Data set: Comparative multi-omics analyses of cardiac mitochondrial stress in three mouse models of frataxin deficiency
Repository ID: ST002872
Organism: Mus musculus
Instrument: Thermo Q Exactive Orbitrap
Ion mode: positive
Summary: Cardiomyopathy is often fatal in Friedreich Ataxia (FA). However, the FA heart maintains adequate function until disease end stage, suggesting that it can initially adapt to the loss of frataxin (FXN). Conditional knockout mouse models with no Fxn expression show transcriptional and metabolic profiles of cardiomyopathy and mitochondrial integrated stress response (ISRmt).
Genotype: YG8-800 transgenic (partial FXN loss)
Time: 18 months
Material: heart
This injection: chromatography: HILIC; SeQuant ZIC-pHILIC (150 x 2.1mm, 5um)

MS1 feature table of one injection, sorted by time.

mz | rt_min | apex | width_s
257.099 | 2.89 | 5.7e4 | 5
388.268 | 2.89 | 4.0e4 | 12
382.258 | 2.89 | 3.9e4 | 13
411.187 | 2.89 | 3.8e4 | 6
345.237 | 2.89 | 3.8e4 | 13
246.206 | 2.89 | 2.9e4 | 10
386.136 | 2.89 | 2.5e4 | 8
353.229 | 2.92 | 3.8e5 | 6
295.226 | 2.92 | 2.4e5 | 9
213.148 | 2.92 | 1.1e5 | 6
89.060 | 2.92 | 9.4e4 | 6
133.086 | 2.92 | 8.9e4 | 5
217.154 | 2.92 | 8.3e4 | 6
189.052 | 2.92 | 7.9e4 | 5
195.138 | 2.92 | 7.0e4 | 6
143.081 | 2.92 | 6.2e4 | 14
264.232 | 2.92 | 5.9e4 | 17
262.074 | 2.92 | 5.6e4 | 6
393.224 | 2.92 | 4.9e4 | 9
112.075 | 2.92 | 4.9e4 | 33
284.056 | 2.92 | 4.6e4 | 6
141.066 | 2.92 | 3.9e4 | 102
174.112 | 2.92 | 3.9e4 | 10
445.290 | 2.92 | 3.5e4 | 6
227.139 | 2.92 | 2.7e4 | 10
254.094 | 2.94 | 3.7e5 | 6
360.274 | 2.94 | 3.5e5 | 8
358.258 | 2.94 | 2.8e5 | 8
298.201 | 2.94 | 2.5e5 | 6
302.243 | 2.94 | 1.3e5 | 6
198.185 | 2.94 | 1.2e5 | 5
349.198 | 2.94 | 1.2e5 | 6
180.174 | 2.94 | 1.0e5 | 5
342.238 | 2.94 | 9.0e4 | 6
318.190 | 2.94 | 8.2e4 | 9
367.209 | 2.94 | 7.8e4 | 9
215.128 | 2.94 | 6.3e4 | 5
365.193 | 2.94 | 4.9e4 | 6
346.258 | 2.94 | 4.7e4 | 9
161.092 | 2.94 | 4.3e4 | 6
300.216 | 2.94 | 4.2e4 | 6
327.216 | 2.94 | 3.9e4 | 8
216.123 | 2.94 | 3.8e4 | 6
222.149 | 2.94 | 3.5e4 | 6
395.240 | 2.94 | 3.3e4 | 8
271.165 | 2.94 | 3.3e4 | 22
325.199 | 2.94 | 3.2e4 | 9
157.097 | 2.94 | 3.0e4 | 73
578.337 | 2.94 | 2.9e4 | 5
376.222 | 2.94 | 2.8e4 | 5
390.284 | 2.94 | 2.8e4 | 6
369.224 | 2.94 | 2.8e4 | 13
300.199 | 2.94 | 2.7e4 | 8
239.127 | 2.94 | 2.6e4 | 14
307.190 | 2.94 | 2.6e4 | 12
165.102 | 2.94 | 2.5e4 | 40
127.086 | 2.96 | 3.7e5 | 7
274.164 | 2.96 | 3.6e5 | 7
533.325 | 2.96 | 2.9e5 | 13
309.205 | 2.96 | 1.9e5 | 6
425.152 | 2.96 | 1.4e5 | 5
265.154 | 2.96 | 1.4e5 | 7
263.142 | 2.96 | 1.3e5 | 7
239.139 | 2.96 | 1.0e5 | 13
141.102 | 2.96 | 1.0e5 | 12
372.144 | 2.96 | 9.2e4 | 5
190.143 | 2.96 | 8.9e4 | 6
213.112 | 2.96 | 8.2e4 | 5
291.195 | 2.96 | 7.8e4 | 6
531.309 | 2.96 | 7.8e4 | 6
187.107 | 2.96 | 7.1e4 | 8
403.171 | 2.96 | 7.0e4 | 5
311.146 | 2.96 | 7.0e4 | 5
120.055 | 2.96 | 6.9e4 | 176
400.215 | 2.96 | 6.8e4 | 8
356.242 | 2.96 | 6.5e4 | 8
416.209 | 2.96 | 6.4e4 | 5
480.277 | 2.96 | 6.0e4 | 8
316.222 | 2.96 | 5.7e4 | 6
516.299 | 2.96 | 5.6e4 | 9
302.207 | 2.96 | 5.4e4 | 7
131.118 | 2.96 | 5.3e4 | 26
538.280 | 2.96 | 5.0e4 | 19
219.174 | 2.96 | 4.8e4 | 18
225.133 | 2.96 | 4.4e4 | 8
498.288 | 2.96 | 4.4e4 | 5
232.154 | 2.96 | 4.3e4 | 7
261.120 | 2.96 | 4.2e4 | 11
344.243 | 2.96 | 3.9e4 | 6
137.107 | 2.96 | 3.5e4 | 8
159.113 | 2.96 | 3.3e4 | 9
298.186 | 2.96 | 3.3e4 | 13
231.124 | 2.96 | 2.9e4 | 13
190.107 | 2.96 | 2.7e4 | 46
285.206 | 2.96 | 2.6e4 | 8
380.173 | 2.96 | 2.6e4 | 9
256.073 | 2.96 | 2.6e4 | 5
146.081 | 2.96 | 2.5e4 | 165
274.201 | 2.98 | 1.5e5 | 7
330.227 | 2.98 | 7.1e4 | 11
